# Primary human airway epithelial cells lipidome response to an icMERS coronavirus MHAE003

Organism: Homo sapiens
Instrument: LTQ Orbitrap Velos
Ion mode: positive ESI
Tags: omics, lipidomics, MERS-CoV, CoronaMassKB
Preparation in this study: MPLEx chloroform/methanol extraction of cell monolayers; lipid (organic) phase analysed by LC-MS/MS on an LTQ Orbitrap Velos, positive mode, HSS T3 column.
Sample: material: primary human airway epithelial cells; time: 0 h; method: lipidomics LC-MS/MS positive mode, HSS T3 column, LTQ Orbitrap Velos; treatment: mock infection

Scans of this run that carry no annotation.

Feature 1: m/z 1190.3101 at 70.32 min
#1 580.639 (48)
#2 581.642 (95)
#3 582.646 (44)
#4 594.655 (6)
#5 595.657 (10)
#6 596.660 (4)
#7 608.670 (46)
#8 609.674 (100)
#9 610.677 (55)

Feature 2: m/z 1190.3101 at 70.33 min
#1 580.832 (50)
#2 581.779 (92)
#3 582.735 (44)
#4 594.823 (5)
#5 595.818 (9)
#6 596.782 (5)
#7 608.853 (49)
#8 609.792 (100)
#9 610.740 (53)

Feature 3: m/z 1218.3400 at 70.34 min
#1 608.669 (51)
#2 609.673 (100)
#3 610.677 (52)

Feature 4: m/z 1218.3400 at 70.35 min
#1 608.858 (51)
#2 609.814 (100)
#3 610.757 (51)

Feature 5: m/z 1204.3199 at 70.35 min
#1 594.654 (45)
#2 595.658 (100)
#3 596.661 (47)
#4 608.669 (44)
#5 609.673 (98)
#6 610.677 (49)

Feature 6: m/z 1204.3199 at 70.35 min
#1 594.787 (48)
#2 595.766 (91)
#3 596.726 (46)
#4 608.784 (48)
#5 609.753 (100)
#6 610.746 (51)

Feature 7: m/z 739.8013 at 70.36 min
#1 132.138 (17)
#2 608.670 (18)
#3 609.674 (100)

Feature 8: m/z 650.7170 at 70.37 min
#1 153.165 (4)
#2 295.335 (11)
#3 296.341 (9)
#4 300.369 (70)
#5 310.383 (15)
#6 323.339 (9)
#7 370.426 (16)
#8 632.777 (56)
#9 633.766 (100)

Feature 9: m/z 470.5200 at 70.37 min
#1 338.378 (10)
#2 339.381 (34)
#3 340.385 (31)
#4 341.396 (17)
#5 342.400 (11)
#6 356.389 (10)
#7 357.392 (40)
#8 358.395 (35)
#9 426.495 (2)
#10 470.520 (100)

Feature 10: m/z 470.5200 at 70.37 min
#1 338.389 (27)
#2 339.414 (100)
#3 340.394 (79)
#4 341.396 (50)
#5 342.416 (14)
#6 356.417 (24)
#7 357.397 (99)
#8 358.408 (43)
#9 426.494 (5)
#10 470.524 (19)

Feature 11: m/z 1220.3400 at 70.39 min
#1 608.669 (16)
#2 609.673 (65)
#3 610.677 (100)
#4 611.680 (65)
#5 612.684 (16)

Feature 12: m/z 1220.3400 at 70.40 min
#1 608.786 (17)
#2 609.828 (70)
#3 610.791 (100)
#4 611.754 (65)
#5 612.752 (21)

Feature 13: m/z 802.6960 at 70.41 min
#1 608.778 (100)
#2 609.748 (5)
#3 742.837 (5)
#4 746.022 (7)
#5 746.858 (35)
#6 756.998 (9)
#7 766.943 (4)
#8 770.958 (4)
#9 784.904 (50)
#10 785.865 (7)

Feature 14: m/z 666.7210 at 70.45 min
#1 172.141 (8)
#2 246.176 (12)
#3 247.274 (10)
#4 367.335 (70)
#5 385.452 (91)
#6 386.751 (11)
#7 603.782 (8)
#8 607.733 (12)
#9 609.718 (8)
#10 611.587 (23)
#11 621.850 (9)
#12 649.047 (8)
#13 649.853 (100)
#14 650.883 (28)

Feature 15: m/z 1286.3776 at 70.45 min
#1 111.020 (5)
#2 159.021 (5)
#3 205.046 (5)
#4 323.331 (100)
#5 324.334 (42)
#6 331.669 (5)
#7 440.523 (5)
#8 582.141 (5)
#9 608.673 (35)
#10 609.673 (43)
#11 678.704 (12)
#12 679.703 (10)
#13 1211.245 (5)
#14 1251.985 (6)

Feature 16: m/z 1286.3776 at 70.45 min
#1 323.385 (11)
#2 608.780 (15)
#3 609.839 (15)
#4 678.822 (89)
#5 679.811 (100)
#6 680.453 (5)

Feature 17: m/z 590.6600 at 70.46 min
#1 589.565 (1)
#2 589.651 (12)
#3 590.296 (1)
#4 590.341 (1)
#5 590.387 (1)
#6 590.426 (1)
#7 590.472 (1)
#8 590.511 (1)
#9 590.660 (100)
#10 590.821 (1)
#11 590.861 (1)
#12 590.905 (1)
#13 590.947 (1)

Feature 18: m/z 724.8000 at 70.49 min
#1 117.139 (100)
#2 201.127 (21)
#3 202.131 (5)
#4 608.664 (10)

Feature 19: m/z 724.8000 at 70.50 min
#1 157.962 (9)
#2 173.099 (39)
#3 174.104 (11)
#4 201.105 (100)
#5 202.111 (18)
#6 606.875 (12)
#7 607.834 (20)
#8 608.774 (28)
#9 669.537 (33)
#10 671.776 (9)
#11 689.810 (16)
#12 706.142 (15)
#13 706.872 (88)
#14 707.819 (45)

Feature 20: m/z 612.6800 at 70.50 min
#1 591.891 (5)
#2 593.889 (100)
#3 594.866 (8)

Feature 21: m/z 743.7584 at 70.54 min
#1 351.411 (6)
#2 365.440 (9)
#3 407.467 (7)
#4 435.501 (7)
#5 505.595 (6)
#6 575.698 (6)
#7 610.868 (12)
#8 611.841 (25)
#9 612.805 (39)
#10 685.787 (7)
#11 687.852 (8)
#12 707.878 (10)
#13 725.161 (7)
#14 725.896 (100)

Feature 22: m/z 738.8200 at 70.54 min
#1 317.333 (21)
#2 335.415 (28)
#3 380.879 (19)
#4 607.931 (100)
#5 609.698 (25)
#6 640.878 (20)
#7 664.785 (27)
#8 675.626 (22)
#9 693.122 (20)
#10 702.866 (32)
#11 703.777 (42)
#12 719.763 (21)
#13 720.829 (97)
#14 721.767 (18)

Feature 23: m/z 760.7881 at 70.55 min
#1 184.031 (95)
#2 702.876 (4)
#3 703.884 (6)
#4 704.822 (27)
#5 725.004 (7)
#6 725.900 (16)
#7 728.992 (8)
#8 742.231 (6)
#9 742.880 (81)
#10 743.858 (100)

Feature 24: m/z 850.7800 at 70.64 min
#1 549.613 (32)
#2 550.602 (100)
#3 551.594 (100)
#4 575.613 (7)
#5 576.641 (25)
#6 577.636 (37)
#7 578.653 (29)
#8 579.629 (32)
#9 603.622 (6)
#10 604.670 (26)
#11 605.640 (36)
#12 833.233 (5)
#13 833.907 (40)

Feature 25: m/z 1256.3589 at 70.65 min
#1 606.644 (24)
#2 608.755 (31)
#3 625.519 (14)
#4 627.701 (14)
#5 643.605 (27)
#6 648.885 (100)
#7 653.714 (60)
#8 654.864 (17)
#9 669.730 (35)
#10 671.592 (27)
#11 695.587 (36)
#12 877.796 (17)
#13 1015.894 (14)
#14 1211.250 (14)

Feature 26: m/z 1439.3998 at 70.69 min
#1 603.450 (46)
#2 607.875 (33)
#3 708.219 (44)
#4 711.548 (36)
#5 803.056 (29)
#6 831.024 (39)
#7 831.840 (53)
#8 837.704 (45)
#9 922.767 (38)
#10 1157.112 (37)
#11 1304.592 (45)
#12 1345.593 (37)
#13 1372.758 (32)
#14 1421.689 (100)

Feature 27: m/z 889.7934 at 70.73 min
#1 563.674 (17)
#2 575.676 (21)
#3 589.768 (21)
#4 590.675 (21)
#5 591.619 (15)
#6 602.538 (13)
#7 603.852 (29)
#8 604.720 (26)
#9 618.772 (30)
#10 833.931 (16)
#11 855.002 (19)
#12 871.026 (41)
#13 872.045 (100)
#14 873.047 (84)

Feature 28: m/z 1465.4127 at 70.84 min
#1 457.351 (30)
#2 530.353 (40)
#3 609.057 (97)
#4 609.823 (82)
#5 631.621 (32)
#6 857.016 (38)
#7 858.936 (82)
#8 877.367 (40)
#9 905.818 (29)
#10 1128.130 (45)
#11 1378.725 (45)
#12 1406.450 (100)
#13 1414.594 (44)
#14 1448.612 (36)

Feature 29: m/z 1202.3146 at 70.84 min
#1 282.315 (6)
#2 296.331 (12)
#3 352.393 (16)
#4 576.643 (7)
#5 590.660 (6)
#6 594.654 (96)
#7 608.669 (100)

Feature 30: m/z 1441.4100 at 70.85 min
#1 833.079 (79)
#2 834.021 (100)
#3 837.801 (7)
#4 839.159 (7)
#5 880.724 (5)
#6 1287.366 (5)
#7 1423.529 (10)

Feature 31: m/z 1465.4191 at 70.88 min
#1 570.987 (39)
#2 581.461 (40)
#3 608.919 (72)
#4 836.265 (41)
#5 857.909 (47)
#6 861.529 (52)
#7 862.672 (100)
#8 878.844 (74)
#9 892.983 (51)
#10 905.776 (66)
#11 1287.155 (41)
#12 1295.501 (38)
#13 1391.362 (41)
#14 1447.529 (64)

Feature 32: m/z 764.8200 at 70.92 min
#1 608.774 (12)
#2 689.892 (5)
#3 709.861 (6)
#4 711.830 (13)
#5 728.944 (4)
#6 729.874 (52)
#7 746.790 (68)
#8 747.880 (100)

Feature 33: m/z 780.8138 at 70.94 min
#1 636.961 (10)
#2 664.880 (75)
#3 669.892 (10)
#4 695.948 (15)
#5 697.835 (10)
#6 716.925 (19)
#7 721.981 (10)
#8 723.733 (20)
#9 725.872 (24)
#10 728.863 (13)
#11 746.986 (16)
#12 763.086 (21)
#13 763.898 (100)
#14 764.780 (15)

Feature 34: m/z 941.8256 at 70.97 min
#1 601.576 (5)
#2 608.606 (5)
#3 854.106 (6)
#4 868.012 (5)
#5 882.020 (10)
#6 883.170 (7)
#7 884.084 (7)
#8 885.868 (29)
#9 892.786 (5)
#10 896.040 (5)
#11 906.053 (11)
#12 923.104 (31)
#13 924.033 (100)
#14 924.980 (28)

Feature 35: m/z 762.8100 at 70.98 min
#1 109.101 (5)
#2 113.096 (7)
#3 184.073 (100)
#4 185.077 (21)
#5 186.077 (8)
#6 203.138 (8)
#7 744.794 (6)

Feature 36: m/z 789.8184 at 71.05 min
#1 95.086 (5)
#2 184.073 (100)
#3 185.077 (14)
#4 575.707 (4)
#5 608.656 (5)

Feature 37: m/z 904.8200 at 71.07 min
#1 95.085 (71)
#2 109.100 (32)
#3 121.100 (26)
#4 525.289 (26)
#5 601.519 (69)
#6 602.510 (22)
#7 603.527 (81)
#8 604.526 (62)
#9 605.540 (79)
#10 606.546 (34)
#11 607.546 (40)
#12 623.501 (100)
#13 625.520 (32)
#14 682.638 (22)

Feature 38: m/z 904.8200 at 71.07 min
#1 597.584 (17)
#2 601.628 (10)
#3 602.613 (10)
#4 603.640 (28)
#5 604.657 (31)
#6 605.612 (28)
#7 606.646 (19)
#8 607.668 (12)
#9 623.602 (100)
#10 625.630 (56)
#11 649.701 (11)
#12 651.766 (12)
#13 887.267 (18)
#14 887.948 (50)

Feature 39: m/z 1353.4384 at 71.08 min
#1 608.815 (32)
#2 725.751 (62)
#3 745.930 (28)
#4 748.253 (31)
#5 750.896 (24)
#6 765.738 (34)
#7 766.714 (47)
#8 767.775 (30)
#9 768.721 (27)
#10 792.807 (36)
#11 1293.528 (29)
#12 1321.130 (22)
#13 1335.315 (100)
#14 1336.343 (46)

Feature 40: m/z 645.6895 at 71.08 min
#1 165.171 (9)
#2 379.455 (9)
#3 393.481 (10)
#4 421.497 (11)
#5 477.580 (9)
#6 491.662 (10)
#7 505.716 (13)
#8 519.626 (11)
#9 533.661 (10)
#10 547.673 (12)
#11 561.778 (14)
#12 575.691 (12)
#13 589.782 (13)
#14 627.744 (100)

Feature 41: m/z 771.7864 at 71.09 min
#1 505.596 (8)
#2 533.716 (8)
#3 547.745 (8)
#4 561.792 (8)
#5 575.687 (7)
#6 603.761 (7)
#7 631.814 (8)
#8 645.818 (8)
#9 687.760 (8)
#10 713.883 (7)
#11 715.908 (9)
#12 735.939 (11)
#13 753.015 (8)
#14 753.934 (100)

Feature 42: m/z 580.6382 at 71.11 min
#1 324.398 (17)
#2 352.413 (10)
#3 562.737 (100)
#4 563.724 (31)

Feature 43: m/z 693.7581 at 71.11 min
#1 301.323 (10)
#2 338.418 (10)
#3 370.455 (7)
#4 606.749 (11)
#5 608.790 (11)
#6 632.820 (6)
#7 633.802 (7)
#8 637.706 (7)
#9 646.875 (10)
#10 647.864 (19)
#11 663.790 (7)
#12 674.886 (22)
#13 675.871 (80)
#14 676.952 (100)

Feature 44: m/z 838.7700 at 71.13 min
#1 537.611 (28)
#2 538.610 (63)
#3 539.611 (59)
#4 551.635 (27)
#5 552.635 (29)
#6 553.608 (31)
#7 563.654 (21)
#8 564.617 (80)
#9 565.620 (100)
#10 566.623 (21)
#11 567.627 (20)
#12 578.645 (42)
#13 579.633 (59)
#14 821.891 (29)

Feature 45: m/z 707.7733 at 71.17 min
#1 171.197 (8)
#2 227.181 (8)
#3 451.483 (7)
#4 606.919 (7)
#5 618.891 (8)
#6 619.830 (20)
#7 622.814 (10)
#8 623.774 (11)
#9 649.710 (10)
#10 651.709 (10)
#11 672.901 (10)
#12 688.862 (37)
#13 689.879 (100)
#14 690.789 (63)

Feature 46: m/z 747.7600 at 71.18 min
#1 184.187 (6)
#2 243.227 (12)
#3 606.722 (23)
#4 687.857 (8)
#5 689.943 (5)
#6 691.768 (8)
#7 711.883 (17)
#8 728.965 (15)
#9 729.907 (100)
#10 730.888 (10)

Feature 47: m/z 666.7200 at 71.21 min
#1 106.911 (9)
#2 253.814 (10)
#3 272.291 (10)
#4 300.326 (9)
#5 311.296 (16)
#6 330.370 (11)
#7 338.377 (18)
#8 339.382 (15)
#9 353.397 (37)
#10 356.388 (83)
#11 357.391 (100)
#12 358.395 (45)
#13 566.627 (13)
#14 576.540 (9)

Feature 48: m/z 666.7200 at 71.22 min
#1 311.378 (9)
#2 329.404 (10)
#3 338.417 (8)
#4 356.432 (92)
#5 357.421 (100)
#6 358.413 (25)
#7 468.516 (12)
#8 512.651 (9)
#9 607.899 (17)
#10 608.941 (9)
#11 610.680 (24)
#12 647.880 (55)
#13 648.811 (93)
#14 649.798 (29)

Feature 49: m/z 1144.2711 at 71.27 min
#1 305.278 (16)
#2 353.302 (16)
#3 582.645 (25)
#4 583.742 (46)
#5 608.867 (12)
#6 890.286 (13)
#7 891.836 (19)
#8 892.754 (50)
#9 1014.335 (17)
#10 1056.286 (17)
#11 1084.351 (58)
#12 1100.371 (14)
#13 1126.259 (100)
#14 1127.295 (19)

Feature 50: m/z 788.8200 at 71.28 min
#1 184.124 (15)
#2 552.708 (7)
#3 603.600 (10)
#4 728.741 (4)
#5 730.946 (5)
#6 732.861 (8)
#7 752.888 (11)
#8 753.973 (7)
#9 770.208 (9)
#10 770.912 (100)
#11 771.908 (39)

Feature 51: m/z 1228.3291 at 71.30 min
#1 606.814 (14)
#2 608.723 (100)
#3 620.783 (63)
#4 624.656 (27)
#5 625.679 (18)
#6 641.656 (8)
#7 648.867 (8)
#8 652.825 (8)
#9 653.812 (17)
#10 666.762 (12)
#11 667.747 (17)
#12 1168.268 (22)
#13 1192.092 (7)
#14 1210.435 (14)

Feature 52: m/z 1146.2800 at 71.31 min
#1 538.695 (36)
#2 552.738 (12)
#3 566.815 (7)
#4 594.914 (12)
#5 608.724 (100)
#6 1014.025 (5)
#7 1086.139 (6)
#8 1128.321 (10)

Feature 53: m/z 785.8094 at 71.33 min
#1 323.269 (5)
#2 365.426 (6)
#3 379.307 (5)
#4 393.447 (5)
#5 533.681 (6)
#6 575.625 (5)
#7 673.807 (5)
#8 727.877 (7)
#9 729.809 (9)
#10 739.843 (6)
#11 749.909 (14)
#12 766.999 (11)
#13 767.909 (100)
#14 768.857 (7)

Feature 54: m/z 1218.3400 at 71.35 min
#1 608.669 (50)
#2 609.673 (100)
#3 610.677 (49)

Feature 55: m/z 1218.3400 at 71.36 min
#1 608.850 (50)
#2 609.837 (100)
#3 610.807 (52)

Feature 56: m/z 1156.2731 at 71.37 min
#1 505.080 (21)
#2 568.557 (29)
#3 595.608 (36)
#4 596.696 (46)
#5 866.021 (25)
#6 995.991 (22)
#7 1006.041 (20)
#8 1039.324 (25)
#9 1096.264 (30)
#10 1097.084 (25)
#11 1098.318 (38)
#12 1100.435 (29)
#13 1138.322 (100)
#14 1139.217 (23)

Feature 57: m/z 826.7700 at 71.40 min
#1 524.557 (9)
#2 525.615 (9)
#3 551.644 (25)
#4 552.633 (89)
#5 553.582 (100)
#6 580.611 (7)
#7 581.615 (10)

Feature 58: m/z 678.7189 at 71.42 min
#1 300.326 (9)
#2 310.346 (7)
#3 323.331 (100)
#4 324.362 (9)
#5 328.357 (38)
#6 338.378 (15)
#7 340.357 (31)
#8 341.360 (34)
#9 342.363 (7)
#10 352.393 (9)
#11 356.388 (41)
#12 660.749 (4)

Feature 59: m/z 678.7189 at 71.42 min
#1 314.334 (4)
#2 323.330 (100)
#3 324.271 (7)
#4 328.377 (43)
#5 338.383 (14)
#6 340.371 (62)
#7 341.367 (69)
#8 356.406 (73)
#9 524.499 (4)
#10 620.823 (5)
#11 648.930 (6)
#12 660.827 (52)
#13 661.727 (37)

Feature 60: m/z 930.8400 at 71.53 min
#1 602.648 (7)
#2 603.649 (25)
#3 604.667 (50)
#4 605.667 (43)
#5 629.713 (34)
#6 630.673 (100)
#7 631.740 (99)
#8 632.668 (12)
#9 633.755 (7)
#10 658.780 (5)
#11 894.991 (4)
#12 895.987 (12)
#13 912.874 (33)
#14 913.959 (82)
